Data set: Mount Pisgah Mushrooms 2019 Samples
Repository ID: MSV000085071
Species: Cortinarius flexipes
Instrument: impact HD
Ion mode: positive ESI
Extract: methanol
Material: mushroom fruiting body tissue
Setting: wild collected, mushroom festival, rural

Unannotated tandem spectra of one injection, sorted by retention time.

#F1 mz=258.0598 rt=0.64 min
214.1261 ... 31
214.0466 ... 28
198.0575 ... 100
184.0522 ... 41
170.0601 ... 84
156.0466 ... 21
140.0483 ... 40
139.0239 ... 21
132.0774 ... 25
128.0449 ... 49
124.9743 ... 76
124.0535 ... 23
124.0144 ... 85
122.0344 ... 36
104.0796 ... 66
86.0669 ... 53
84.0145 ... 50
70.0341 ... 26

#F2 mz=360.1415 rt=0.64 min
358.1838 ... 13
244.1052 ... 20
201.0696 ... 35
183.0576 ... 33
166.0665 ... 13
163.0374 ... 19
162.0546 ... 16
158.0478 ... 12
146.0347 ... 25
145.0262 ... 86
142.0271 ... 11
130.0262 ... 12
127.0145 ... 72
109.0014 ... 25
99.0165 ... 14
97.0000 ... 38
91.0099 ... 14
84.9988 ... 100

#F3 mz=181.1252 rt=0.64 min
167.0605 ... 4
165.0440 ... 3
161.0479 ... 4
150.0412 ... 6
149.0485 ... 16
141.0434 ... 3
136.0893 ... 3
133.0530 ... 9
125.0104 ... 6
122.0572 ... 3
121.0487 ... 7
112.0592 ... 11
110.0367 ... 3
109.0326 ... 4
106.0358 ... 4
94.0371 ... 4
71.0382 ... 3
70.0334 ... 100

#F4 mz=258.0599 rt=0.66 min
214.1268 ... 46
198.0573 ... 52
187.0680 ... 24
184.0533 ... 65
171.0423 ... 25
170.0592 ... 48
156.0434 ... 20
140.0471 ... 70
138.0313 ... 20
132.0792 ... 27
128.0464 ... 69
124.9751 ... 100
124.0138 ... 82
104.0788 ... 50
98.9558 ... 24
86.0669 ... 51
84.0151 ... 78
83.0304 ... 22

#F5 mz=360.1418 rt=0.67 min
244.1024 ... 13
201.0687 ... 15
188.0519 ... 14
183.0575 ... 13
163.0411 ... 26
162.0552 ... 14
157.0395 ... 7
146.0334 ... 8
145.0272 ... 81
129.0767 ... 9
127.0137 ... 61
115.0130 ... 16
110.0428 ... 7
109.0028 ... 14
99.0152 ... 8
97.0003 ... 27
87.0151 ... 8
84.9992 ... 100

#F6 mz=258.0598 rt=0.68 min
242.1322 ... 15
214.1270 ... 36
198.0582 ... 30
196.1142 ... 15
187.0688 ... 22
184.0549 ... 51
170.0616 ... 23
140.0476 ... 36
132.0777 ... 15
128.0458 ... 51
124.9750 ... 81
124.0143 ... 100
122.0362 ... 18
104.0783 ... 41
86.0673 ... 42
84.0150 ... 40
83.0307 ... 29
70.0344 ... 17

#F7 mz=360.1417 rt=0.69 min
244.1029 ... 21
209.1107 ... 11
201.0672 ... 18
188.0519 ... 34
183.0561 ... 11
163.0390 ... 16
162.0579 ... 13
158.0448 ... 10
146.0316 ... 12
145.0259 ... 89
144.0401 ... 10
127.0148 ... 85
109.0012 ... 25
99.0151 ... 9
97.0002 ... 33
86.0685 ... 11
84.9988 ... 100
81.0052 ... 10

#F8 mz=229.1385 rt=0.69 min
213.0722 ... 5
209.0729 ... 4
178.0525 ... 3
177.0434 ... 4
173.0604 ... 8
165.0458 ... 5
153.0414 ... 5
149.0489 ... 8
144.0786 ... 9
125.0450 ... 3
117.0475 ... 6
116.0450 ... 42
96.0204 ... 3
86.0668 ... 34
84.9993 ... 100
84.0516 ... 4
72.0500 ... 8
70.0330 ... 9

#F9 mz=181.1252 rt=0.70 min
167.0606 ... 7
163.0615 ... 8
161.0496 ... 7
150.0434 ... 13
149.0509 ... 22
148.0777 ... 7
136.0516 ... 9
133.0506 ... 8
123.0631 ... 10
121.0479 ... 9
117.0423 ... 11
112.0604 ... 10
110.0359 ... 9
106.0356 ... 9
103.0273 ... 9
95.0328 ... 8
91.0230 ... 15
70.0335 ... 100

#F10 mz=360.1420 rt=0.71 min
358.1854 ... 10
213.1064 ... 13
209.1133 ... 10
201.0700 ... 15
188.0526 ... 23
183.0587 ... 13
178.0484 ... 11
163.0388 ... 29
162.0555 ... 10
145.0267 ... 100
127.0142 ... 70
121.0031 ... 14
115.0113 ... 19
110.0437 ... 12
109.0015 ... 18
97.0007 ... 46
84.9983 ... 99
69.0011 ... 15

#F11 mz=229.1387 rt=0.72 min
209.0748 ... 3
196.0892 ... 3
173.0609 ... 9
154.0645 ... 3
153.0420 ... 4
149.0490 ... 11
144.0786 ... 8
142.0635 ... 3
132.0776 ... 4
129.0545 ... 2
123.0285 ... 2
116.0443 ... 39
109.0102 ... 2
86.0668 ... 30
84.9987 ... 100
84.0517 ... 5
72.0494 ... 4
70.0331 ... 21

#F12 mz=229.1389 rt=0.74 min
229.1387 ... 3
227.1238 ... 2
213.0701 ... 2
196.0887 ... 3
173.0617 ... 6
171.0570 ... 2
167.0246 ... 3
149.0495 ... 5
149.0219 ... 2
144.0790 ... 8
142.0621 ... 3
140.0118 ... 3
116.0443 ... 34
86.0670 ... 25
84.9990 ... 100
84.0514 ... 4
72.0493 ... 9
70.0335 ... 14

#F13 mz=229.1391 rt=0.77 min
229.1355 ... 2
196.0866 ... 2
173.0597 ... 8
158.0622 ... 2
153.0426 ... 3
149.0505 ... 6
144.0780 ... 5
138.9830 ... 2
129.0551 ... 3
116.0448 ... 38
98.9469 ... 2
86.0672 ... 22
86.0026 ... 3
84.9989 ... 100
84.0510 ... 5
72.0490 ... 6
70.0332 ... 9
69.0375 ... 3

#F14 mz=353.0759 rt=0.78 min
353.0729 ... 16
309.1821 ... 15
309.1340 ... 14
291.1226 ... 20
218.0402 ... 23
205.0801 ... 9
194.0841 ... 11
188.0536 ... 21
178.0665 ... 20
176.0720 ... 10
162.0551 ... 15
160.0385 ... 19
150.0526 ... 25
146.0361 ... 16
144.0430 ... 13
132.0564 ... 100
130.0419 ... 9
110.0441 ... 21

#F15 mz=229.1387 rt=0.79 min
213.0674 ... 2
196.0891 ... 3
173.0592 ... 5
167.0225 ... 2
153.0457 ... 3
151.0147 ... 2
149.0500 ... 6
144.0784 ... 11
142.0610 ... 2
121.0120 ... 3
116.0445 ... 35
86.0665 ... 26
86.0025 ... 2
84.9989 ... 100
84.0503 ... 5
72.0482 ... 4
70.0338 ... 19
69.0382 ... 3

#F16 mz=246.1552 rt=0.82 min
246.1541 ... 12
214.0476 ... 7
211.0526 ... 4
210.0457 ... 9
200.0680 ... 5
199.0782 ... 11
187.0747 ... 5
185.0549 ... 3
155.0416 ... 3
154.0663 ... 3
144.0813 ... 9
144.0552 ... 4
140.0827 ... 9
140.0113 ... 5
120.0575 ... 4
110.0457 ... 4
86.0692 ... 6
84.9992 ... 100

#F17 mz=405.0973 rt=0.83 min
405.0963 ... 70
388.0877 ... 21
387.0860 ... 100
369.0726 ... 11
341.0825 ... 13
340.0645 ... 9
339.0622 ... 37
323.0638 ... 8
311.0669 ... 11
294.0631 ... 10
256.0234 ... 13
255.0383 ... 14
230.0391 ... 23
206.0379 ... 10
190.0420 ... 8
188.0510 ... 34
160.0301 ... 11
152.0141 ... 9

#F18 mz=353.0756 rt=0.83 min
309.1816 ... 17
309.1310 ... 10
291.1227 ... 27
249.1096 ... 6
223.0950 ... 7
194.0825 ... 8
188.0505 ... 30
178.0667 ... 22
162.0546 ... 12
160.0392 ... 18
150.0535 ... 29
146.0377 ... 12
144.0423 ... 9
132.0564 ... 100
130.0404 ... 11
120.0563 ... 13
110.0454 ... 25
100.0109 ... 6

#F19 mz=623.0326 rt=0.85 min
623.0319 ... 100
558.0159 ... 24
541.0049 ... 7
540.0034 ... 78
477.9857 ... 29
475.9898 ... 16
457.9776 ... 4
455.9850 ... 12
415.9691 ... 9
413.9727 ... 11
393.9626 ... 13
353.9466 ... 4
351.9512 ... 5
331.9454 ... 7
290.9166 ... 4
289.9290 ... 5
287.9333 ... 4

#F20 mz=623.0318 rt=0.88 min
623.0321 ... 100
558.0156 ... 27
541.0062 ... 8
540.0038 ... 82
477.9854 ... 29
475.9891 ... 16
457.9780 ... 5
455.9830 ... 16
415.9673 ... 14
413.9708 ... 12
395.9645 ... 4
393.9647 ... 18
351.9528 ... 7
331.9440 ... 11
289.9311 ... 6

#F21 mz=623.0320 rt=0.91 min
623.0323 ... 100
558.0145 ... 26
541.0058 ... 9
540.0032 ... 81
477.9848 ... 31
475.9906 ... 17
457.9782 ... 6
455.9814 ... 16
415.9660 ... 12
413.9732 ... 11
393.9637 ... 20
351.9514 ... 6
331.9442 ... 9
329.9481 ... 4
289.9298 ... 5

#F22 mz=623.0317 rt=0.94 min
623.0315 ... 100
558.0158 ... 32
541.0046 ... 9
540.0038 ... 98
477.9861 ... 38
475.9886 ... 18
457.9801 ... 5
455.9832 ... 17
415.9670 ... 13
413.9712 ... 11
393.9636 ... 16
351.9527 ... 6
331.9453 ... 9
289.9298 ... 6
269.9239 ... 5
188.0531 ... 4

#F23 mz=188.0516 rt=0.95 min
170.0401 ... 10
155.0386 ... 5
147.0403 ... 2
146.0374 ... 27
145.0436 ... 2
144.0570 ... 27
144.0224 ... 2
143.0495 ... 67
142.0420 ... 23
140.0259 ... 2
128.0237 ... 2
127.0294 ... 2
119.0433 ... 6
118.0395 ... 100
117.0318 ... 18
116.0322 ... 5
115.0285 ... 34
91.0259 ... 21

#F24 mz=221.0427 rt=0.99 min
221.0423 ... 17
187.0738 ... 9
186.0703 ... 100
185.0629 ... 72
174.0347 ... 21
170.0504 ... 4
169.0413 ... 4
159.0573 ... 8
158.0535 ... 3
147.0408 ... 2
146.0367 ... 6
131.0276 ... 2
123.0684 ... 3
120.0565 ... 9
109.0421 ... 7
108.0415 ... 63
107.0335 ... 20
81.0266 ... 3

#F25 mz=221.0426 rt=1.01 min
221.0420 ... 22
192.0452 ... 3
187.0737 ... 6
186.0705 ... 100
185.0630 ... 77
175.0392 ... 2
174.0356 ... 11
170.0520 ... 6
169.0429 ... 7
160.0631 ... 4
159.0579 ... 5
158.0496 ... 3
146.0374 ... 6
123.0657 ... 3
120.0549 ... 4
109.0433 ... 2
108.0416 ... 57
107.0340 ... 20

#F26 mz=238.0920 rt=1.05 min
223.0895 ... 5
221.0765 ... 4
192.0821 ... 21
177.0812 ... 4
176.0271 ... 9
163.0633 ... 6
161.0495 ... 5
137.0026 ... 5
135.0588 ... 7
133.0570 ... 8
132.0567 ... 100
130.0410 ... 15
120.0553 ... 20
119.0475 ... 9
118.0387 ... 7
117.0312 ... 17
105.0425 ... 16
79.0243 ... 7

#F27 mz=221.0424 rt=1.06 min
221.0425 ... 26
202.0293 ... 4
192.0468 ... 4
187.0725 ... 10
186.0701 ... 100
185.0632 ... 93
174.0345 ... 23
170.0506 ... 3
169.0419 ... 6
168.0325 ... 3
160.0619 ... 3
159.0572 ... 6
148.0395 ... 2
146.0400 ... 5
123.0642 ... 3
120.0571 ... 3
108.0415 ... 79
107.0331 ... 31

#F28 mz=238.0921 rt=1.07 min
236.1367 ... 5
219.0947 ... 5
192.0836 ... 17
178.0643 ... 5
176.0258 ... 5
163.0682 ... 5
158.0124 ... 5
135.0614 ... 5
133.0587 ... 11
132.0568 ... 100
130.0412 ... 13
121.0562 ... 5
120.0552 ... 50
119.0477 ... 6
117.0311 ... 14
105.0433 ... 17
103.0264 ... 10
101.0326 ... 7

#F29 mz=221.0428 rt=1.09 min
221.0419 ... 20
202.0320 ... 4
192.0477 ... 9
189.0503 ... 8
187.0730 ... 6
186.0703 ... 100
185.0631 ... 57
175.0361 ... 7
174.0346 ... 45
170.0542 ... 4
169.0430 ... 5
159.0600 ... 11
146.0371 ... 9
121.0025 ... 4
109.0427 ... 4
108.0415 ... 53
107.0328 ... 15
105.0425 ... 7

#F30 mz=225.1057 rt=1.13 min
210.0443 ... 5
207.0950 ... 38
196.0908 ... 9
186.0714 ... 6
176.0386 ... 5
175.0682 ... 7
162.0900 ... 13
161.0860 ... 100
160.0189 ... 8
147.0710 ... 7
134.0713 ... 8
132.0466 ... 10
121.0028 ... 23
116.0463 ... 19
108.0396 ... 6
101.0327 ... 14
91.0262 ... 6
86.0662 ... 9

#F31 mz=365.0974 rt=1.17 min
365.0996 ... 63
363.1546 ... 7
245.1061 ... 6
244.1030 ... 100
203.0369 ... 32
200.0352 ... 16
166.0649 ... 6
162.0603 ... 6
149.0684 ... 6
147.0217 ... 34
144.0430 ... 11
142.0640 ... 5
126.0305 ... 6
122.0068 ... 6
121.0032 ... 96
110.0394 ... 7
98.0332 ... 5
91.0268 ... 6

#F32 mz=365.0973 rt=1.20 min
365.0951 ... 59
245.1076 ... 16
244.1033 ... 89
226.0917 ... 12
218.0409 ... 6
203.0352 ... 28
202.0933 ... 7
200.0351 ... 12
186.0565 ... 8
178.0505 ... 7
162.0532 ... 10
147.0216 ... 39
146.0368 ... 7
122.0065 ... 11
121.0034 ... 100
116.0414 ... 6
110.0350 ... 8
109.0224 ... 6

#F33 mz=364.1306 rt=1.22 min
364.1285 ... 44
337.1957 ... 5
245.1034 ... 7
244.1031 ... 76
242.0907 ... 5
226.0898 ... 10
203.0323 ... 8
200.0341 ... 6
188.0508 ... 4
160.0413 ... 4
147.0221 ... 18
146.0369 ... 6
144.0440 ... 9
133.0381 ... 5
126.0298 ... 7
122.0061 ... 11
121.0029 ... 100
119.0253 ... 4

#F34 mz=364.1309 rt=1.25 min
364.1302 ... 33
270.0859 ... 5
245.1097 ... 10
244.1028 ... 93
226.0904 ... 15
203.0342 ... 8
200.0311 ... 6
188.0546 ... 5
186.0561 ... 6
170.0407 ... 4
163.0152 ... 4
162.0590 ... 6
147.0207 ... 20
144.0561 ... 7
124.0529 ... 4
122.0071 ... 5
121.0033 ... 100
119.0232 ... 5

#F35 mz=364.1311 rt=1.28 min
364.1315 ... 44
245.1109 ... 6
245.0667 ... 7
244.1028 ... 100
231.0006 ... 5
226.0906 ... 15
220.0998 ... 7
203.0366 ... 19
186.0550 ... 5
168.0470 ... 8
162.0597 ... 6
147.0211 ... 35
144.0432 ... 12
140.0481 ... 6
126.0326 ... 6
122.0067 ... 6
121.0025 ... 86
120.0550 ... 5

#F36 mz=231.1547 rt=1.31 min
214.0432 ... 7
200.0667 ... 7
142.0632 ... 10
139.0163 ... 14
132.0807 ... 11
132.0580 ... 7
128.0374 ... 9
116.0448 ... 73
110.9488 ... 7
107.0580 ... 8
103.0268 ... 7
98.9469 ... 7
95.0213 ... 12
91.0236 ... 12
86.0672 ... 70
84.9286 ... 9
72.0493 ... 100
70.0337 ... 44

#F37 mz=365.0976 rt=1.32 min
365.0978 ... 77
363.1460 ... 14
337.1968 ... 8
319.1828 ... 12
290.0800 ... 11
244.1032 ... 36
226.0907 ... 17
203.0345 ... 16
202.0904 ... 9
176.9442 ... 14
156.0585 ... 10
147.0212 ... 100
144.0421 ... 25
137.0485 ... 8
136.0557 ... 12
124.0492 ... 13
121.0040 ... 38
110.0404 ... 9

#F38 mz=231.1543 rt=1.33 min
171.0629 ... 5
170.0566 ... 5
161.0002 ... 6
146.0744 ... 5
146.0374 ... 6
144.0585 ... 8
143.0605 ... 8
139.0146 ... 12
121.0029 ... 13
117.0456 ... 8
116.0451 ... 49
110.9492 ... 8
95.0219 ... 6
86.0670 ... 26
84.9293 ... 8
73.0550 ... 6
72.0493 ... 100
70.0340 ... 26

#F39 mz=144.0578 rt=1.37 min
144.0576 ... 100
142.0426 ... 10
129.0259 ... 5
128.0264 ... 11
127.0292 ... 13
118.0384 ... 9
117.0327 ... 36
116.0338 ... 7
115.0280 ... 84
113.0050 ... 11
111.9945 ... 5
103.0263 ... 10
102.0196 ... 8
91.0254 ... 34
90.0147 ... 10

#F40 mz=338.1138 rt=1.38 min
261.1079 ... 5
218.0615 ... 8
202.0494 ... 5
188.0534 ... 8
178.0642 ... 6
177.0773 ... 4
176.0493 ... 40
172.0550 ... 34
170.0374 ... 4
161.0443 ... 4
160.0479 ... 4
156.0569 ... 5
145.0612 ... 4
144.0565 ... 20
134.0565 ... 4
132.0584 ... 7
131.0450 ... 10
130.0413 ... 100

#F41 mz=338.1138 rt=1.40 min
302.0891 ... 4
274.0908 ... 4
218.0643 ... 9
188.0516 ... 8
178.0561 ... 4
177.0783 ... 4
176.0504 ... 36
172.0549 ... 36
170.0403 ... 4
162.0525 ... 6
160.0383 ... 7
156.0553 ... 5
144.0584 ... 26
132.0539 ... 10
131.0446 ... 9
130.0410 ... 100
116.0489 ... 4
84.9992 ... 8

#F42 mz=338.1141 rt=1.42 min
218.0653 ... 4
209.0754 ... 4
189.0561 ... 4
188.0526 ... 7
178.0682 ... 7
176.0507 ... 31
174.0720 ... 4
173.0586 ... 4
172.0543 ... 32
170.0390 ... 7
162.0527 ... 8
144.0585 ... 24
132.0562 ... 7
131.0442 ... 8
130.9772 ... 4
130.0408 ... 100
120.0550 ... 4
84.9999 ... 5

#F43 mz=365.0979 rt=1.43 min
365.0976 ... 62
363.1712 ... 12
363.1510 ... 8
337.1976 ... 19
304.0710 ... 8
247.1173 ... 10
203.0343 ... 18
202.0936 ... 12
200.0350 ... 8
184.0754 ... 9
162.0550 ... 16
161.0397 ... 9
148.0224 ... 8
147.0214 ... 100
144.0430 ... 15
126.0299 ... 11
119.0231 ... 19
91.0266 ... 8

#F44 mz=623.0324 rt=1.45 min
623.0328 ... 100
558.0145 ... 26
541.0051 ... 8
540.0046 ... 92
478.9852 ... 4
477.9858 ... 37
475.9888 ... 16
455.9820 ... 16
415.9665 ... 11
413.9730 ... 12
395.9601 ... 4
393.9629 ... 16
351.9501 ... 8
331.9428 ... 11
289.9314 ... 5
269.9261 ... 4

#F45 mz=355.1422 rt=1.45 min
295.1259 ... 10
294.1226 ... 27
278.1226 ... 7
274.0971 ... 4
246.0982 ... 4
220.0803 ... 4
218.0660 ... 15
202.0674 ... 6
192.0823 ... 4
188.0532 ... 4
177.0512 ... 7
176.0503 ... 62
172.0549 ... 21
144.0573 ... 7
131.0444 ... 11
130.0408 ... 100
127.0140 ... 6
97.0016 ... 4

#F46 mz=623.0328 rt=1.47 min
623.0318 ... 100
558.0148 ... 29
541.0069 ... 11
540.0043 ... 91
477.9868 ... 30
475.9892 ... 16
457.9779 ... 6
455.9807 ... 15
415.9662 ... 11
413.9711 ... 11
393.9631 ... 17
353.9497 ... 4
351.9521 ... 9
331.9443 ... 10
289.9343 ... 5

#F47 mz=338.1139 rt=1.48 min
274.0944 ... 5
218.0627 ... 5
188.0501 ... 6
178.0653 ... 8
177.0522 ... 4
176.0492 ... 30
173.0596 ... 3
172.0559 ... 36
170.0386 ... 3
163.1000 ... 4
161.0401 ... 3
160.0397 ... 4
144.0573 ... 17
132.0569 ... 7
131.0448 ... 12
130.0406 ... 100
109.0008 ... 3
84.9994 ... 3

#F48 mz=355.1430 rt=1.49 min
295.1241 ... 10
294.1211 ... 39
279.1236 ... 3
278.1289 ... 8
274.0945 ... 3
246.0976 ... 6
220.0788 ... 3
218.0642 ... 15
202.0687 ... 8
188.0527 ... 5
177.0516 ... 5
176.0506 ... 71
175.1008 ... 3
172.0557 ... 21
144.0580 ... 5
131.0443 ... 8
130.0407 ... 100
84.9982 ... 4

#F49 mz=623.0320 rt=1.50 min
623.0323 ... 100
558.0142 ... 27
541.0067 ... 10
540.0034 ... 84
477.9852 ... 33
475.9868 ... 15
457.9802 ... 6
455.9817 ... 15
415.9666 ... 11
413.9719 ... 11
393.9626 ... 15
351.9503 ... 10
331.9417 ... 8

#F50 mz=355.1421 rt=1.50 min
302.0904 ... 4
295.1280 ... 7
294.1228 ... 27
292.1041 ... 3
278.1281 ... 8
260.1187 ... 4
220.0800 ... 4
218.0628 ... 9
202.0677 ... 11
190.0637 ... 3
177.0553 ... 7
176.0500 ... 71
174.0730 ... 4
172.0551 ... 24
144.0578 ... 3
131.0441 ... 11
130.0407 ... 100
127.0140 ... 4

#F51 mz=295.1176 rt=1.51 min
248.1142 ... 12
232.0816 ... 7
230.1017 ... 11
212.0927 ... 10
186.0739 ... 14
184.0930 ... 8
171.0941 ... 7
170.0751 ... 13
166.0666 ... 9
136.0522 ... 9
131.0256 ... 8
130.0412 ... 8
121.0584 ... 9
120.0551 ... 100
105.0436 ... 6
103.0266 ... 17
91.0245 ... 6
84.0157 ... 10

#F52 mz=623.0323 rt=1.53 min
623.0323 ... 100
558.0139 ... 28
541.0085 ... 9
540.0037 ... 87
477.9856 ... 33
475.9904 ... 20
457.9786 ... 5
455.9816 ... 18
415.9667 ... 11
413.9730 ... 11
395.9587 ... 5
393.9638 ... 20
353.9489 ... 4
351.9483 ... 7
333.9383 ... 4
331.9445 ... 7
287.9381 ... 4

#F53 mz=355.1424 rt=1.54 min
295.1223 ... 4
294.1209 ... 19
279.1293 ... 3
278.1253 ... 4
274.0942 ... 4
218.0636 ... 9
207.0764 ... 4
202.0726 ... 5
188.0515 ... 8
177.0534 ... 5
176.0506 ... 59
172.0553 ... 16
162.0545 ... 3
144.0602 ... 3
131.0448 ... 9
130.0408 ... 100
127.0146 ... 3
84.9997 ... 4

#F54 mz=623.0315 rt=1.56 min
623.0310 ... 100
558.0149 ... 26
541.0048 ... 7
540.0034 ... 87
478.9811 ... 4
477.9861 ... 30
475.9882 ... 18
457.9794 ... 5
455.9839 ... 15
415.9629 ... 12
413.9696 ... 12
393.9634 ... 16
353.9467 ... 4
351.9508 ... 7
331.9412 ... 10
290.9150 ... 4
289.9328 ... 4
269.9232 ... 4

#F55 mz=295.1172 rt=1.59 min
248.1138 ... 5
232.0807 ... 12
230.1014 ... 10
188.0885 ... 5
186.0726 ... 11
171.0975 ... 5
170.0754 ... 6
166.0643 ... 12
149.0387 ... 5
136.0515 ... 17
131.0257 ... 5
130.0261 ... 5
121.0569 ... 7
120.0552 ... 100
119.0482 ... 6
107.0202 ... 5
91.0256 ... 6
84.0141 ... 19

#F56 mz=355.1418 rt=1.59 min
294.1170 ... 3
274.0929 ... 4
256.0811 ... 4
218.0631 ... 10
197.1083 ... 5
188.0513 ... 12
178.0558 ... 3
177.0547 ... 5
176.0505 ... 72
173.0591 ... 7
172.0556 ... 18
148.9881 ... 4
145.0298 ... 3
144.0578 ... 3
131.0436 ... 12
130.0407 ... 100
103.0269 ... 4
84.9982 ... 4

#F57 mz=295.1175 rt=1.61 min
232.0815 ... 6
230.1013 ... 7
212.0888 ... 4
188.0888 ... 6
186.0735 ... 15
184.0935 ... 5
171.0970 ... 6
170.0761 ... 5
166.0654 ... 14
136.0518 ... 20
131.0260 ... 7
130.0264 ... 5
121.0596 ... 9
120.0550 ... 100
107.0238 ... 7
103.0256 ... 8
91.0248 ... 6
84.0145 ... 15

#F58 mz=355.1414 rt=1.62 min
319.1021 ... 2
294.1207 ... 3
274.0956 ... 3
256.0806 ... 3
225.0708 ... 2
220.0583 ... 2
218.0639 ... 10
207.0718 ... 3
178.0530 ... 4
177.0542 ... 4
176.0506 ... 64
172.0557 ... 8
171.0775 ... 2
144.0573 ... 2
131.0429 ... 4
130.0408 ... 100
127.0163 ... 2
85.0005 ... 6

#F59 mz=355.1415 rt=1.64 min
320.1046 ... 4
274.0936 ... 7
219.0731 ... 3
218.0637 ... 14
214.0684 ... 3
207.0759 ... 5
190.0683 ... 3
188.0532 ... 8
178.0524 ... 5
177.0539 ... 14
176.0506 ... 83
172.0547 ... 25
162.0532 ... 4
144.0592 ... 6
131.0440 ... 17
130.0406 ... 100
127.0132 ... 3
103.0097 ... 3

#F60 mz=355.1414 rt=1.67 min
336.1429 ... 4
302.0866 ... 3
294.1207 ... 3
274.0989 ... 3
256.0816 ... 3
218.0650 ... 12
190.0669 ... 3
188.0525 ... 8
177.0533 ... 5
176.0502 ... 70
173.0564 ... 3
172.0553 ... 14
170.0382 ... 2
144.0573 ... 3
131.0451 ... 11
130.0406 ... 100
127.0141 ... 4
96.9993 ... 3

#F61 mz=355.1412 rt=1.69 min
355.1455 ... 3
292.1058 ... 3
218.0632 ... 16
207.0762 ... 3
197.1111 ... 3
188.0555 ... 5
182.0735 ... 5
177.0512 ... 7
176.0506 ... 76
172.0556 ... 17
145.0254 ... 5
144.0566 ... 6
136.0654 ... 3
131.0437 ... 15
130.9783 ... 3
130.0407 ... 100
97.0025 ... 3
85.0006 ... 3

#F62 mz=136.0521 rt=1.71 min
120.0198 ... 10
117.0313 ... 10
93.0267 ... 5
92.0264 ... 11
91.0251 ... 100
70.9491 ... 6
65.0067 ... 19

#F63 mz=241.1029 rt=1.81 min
241.1005 ... 16
195.0935 ... 6
178.0859 ... 8
177.0824 ... 100
162.0559 ... 12
160.0542 ... 19
153.0428 ... 3
150.0672 ... 4
149.0845 ... 8
148.0522 ... 6
147.0664 ... 4
144.0786 ... 4
139.0100 ... 4
132.0558 ... 11
123.0337 ... 6
117.0328 ... 3
115.0277 ... 5
86.0686 ... 10

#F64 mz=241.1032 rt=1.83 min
241.1026 ... 17
195.0972 ... 12
178.0867 ... 9
177.0816 ... 100
162.0579 ... 10
160.0536 ... 8
159.0686 ... 5
153.0279 ... 6
149.0861 ... 5
144.0432 ... 4
141.0421 ... 3
139.0278 ... 4
135.0344 ... 5
133.0617 ... 3
132.0563 ... 18
105.0431 ... 4
95.0312 ... 5
86.0679 ... 8

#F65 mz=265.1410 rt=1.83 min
248.1098 ... 13
203.0451 ... 8
201.0491 ... 8
176.0513 ... 7
173.0591 ... 6
161.0412 ... 12
147.0565 ... 7
144.0575 ... 7
136.0367 ... 12
132.0591 ... 9
130.9774 ... 19
121.0581 ... 6
120.0554 ... 100
116.0458 ... 9
105.0397 ... 6
103.0284 ... 14
84.9996 ... 18
72.0492 ... 16

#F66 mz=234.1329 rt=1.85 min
234.1322 ... 100
216.1238 ... 2
204.0537 ... 3
172.0572 ... 2
158.0803 ... 2
152.9948 ... 2
146.0733 ... 2
144.0561 ... 4
143.0597 ... 2
134.0704 ... 4
133.0647 ... 18
132.0559 ... 11
128.9975 ... 2
118.0390 ... 3
114.9815 ... 2
109.0387 ... 2
100.0109 ... 2
98.9500 ... 3

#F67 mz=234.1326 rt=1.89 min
234.1331 ... 100
204.0583 ... 3
162.0656 ... 3
155.0494 ... 2
147.0138 ... 3
146.0713 ... 5
145.0776 ... 3
144.0574 ... 4
135.0556 ... 3
133.0644 ... 30
133.0403 ... 4
132.0562 ... 13
130.9777 ... 4
129.0025 ... 3
120.0441 ... 2
119.0578 ... 2
114.9788 ... 3
88.0815 ... 2

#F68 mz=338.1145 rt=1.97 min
261.1073 ... 3
256.0785 ... 3
218.0647 ... 4
210.0701 ... 3
188.0512 ... 9
176.0505 ... 18
172.0547 ... 21
170.0388 ... 5
163.1007 ... 5
160.0512 ... 3
156.0545 ... 3
144.0571 ... 16
132.0575 ... 12
131.0446 ... 6
130.0407 ... 100
111.0521 ... 3
110.0445 ... 3
107.0325 ... 3

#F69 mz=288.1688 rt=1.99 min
288.1686 ... 100
286.1533 ... 58
268.1399 ... 43
250.1285 ... 12
240.1436 ... 16
222.1322 ... 24
220.1174 ... 20
194.1359 ... 11
170.0748 ... 12
166.1023 ... 22
162.0556 ... 70
162.0347 ... 20
144.0419 ... 22
138.0289 ... 16
127.0878 ... 36
126.0304 ... 17
120.0186 ... 33
109.0736 ... 21

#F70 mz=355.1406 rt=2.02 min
218.0634 ... 10
214.0712 ... 4
188.0520 ... 7
183.0761 ... 6
182.0740 ... 12
177.0519 ... 8
176.0509 ... 69
172.0562 ... 24
171.0800 ... 4
170.0410 ... 3
151.0180 ... 4
144.0552 ... 8
136.0653 ... 9
131.0423 ... 11
130.0412 ... 100
120.0297 ... 5
119.0331 ... 4
97.0024 ... 4

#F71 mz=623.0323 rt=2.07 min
623.0314 ... 100
558.0140 ... 26
541.0089 ... 9
540.0042 ... 75
478.9860 ... 4
477.9855 ... 29
475.9892 ... 14
457.9814 ... 4
455.9825 ... 12
415.9664 ... 9
413.9705 ... 9
393.9641 ... 15
351.9518 ... 6
331.9427 ... 7
329.9483 ... 4
291.9259 ... 4
289.9320 ... 5

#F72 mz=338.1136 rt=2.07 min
256.0835 ... 4
238.0727 ... 6
234.1309 ... 4
218.0643 ... 6
186.0392 ... 4
176.0508 ... 28
175.1032 ... 5
172.0559 ... 35
170.0409 ... 7
163.1011 ... 8
162.0515 ... 4
160.0392 ... 4
147.0293 ... 4
144.0579 ... 20
143.0509 ... 5
131.0443 ... 9
130.0407 ... 100
85.0000 ... 4

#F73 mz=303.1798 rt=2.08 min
303.1785 ... 41
288.1512 ... 3
193.0638 ... 3
189.0680 ... 9
179.0620 ... 3
178.0700 ... 5
177.0672 ... 100
175.0986 ... 4
171.0775 ... 3
159.0532 ... 22
158.0937 ... 6
158.0702 ... 4
149.0474 ... 9
146.9732 ... 3
127.0886 ... 4
123.0281 ... 3
115.0251 ... 6
84.0501 ... 6

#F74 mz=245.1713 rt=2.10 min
229.1158 ... 8
227.0638 ... 7
167.0500 ... 11
154.0300 ... 10
144.0787 ... 11
142.0554 ... 7
121.0394 ... 6
120.0568 ... 8
119.0635 ... 10
105.0448 ... 6
102.0638 ... 8
99.0144 ... 7
87.0695 ... 7
86.0667 ... 100
84.9986 ... 67
84.0547 ... 7
84.0140 ... 16
69.0393 ... 10
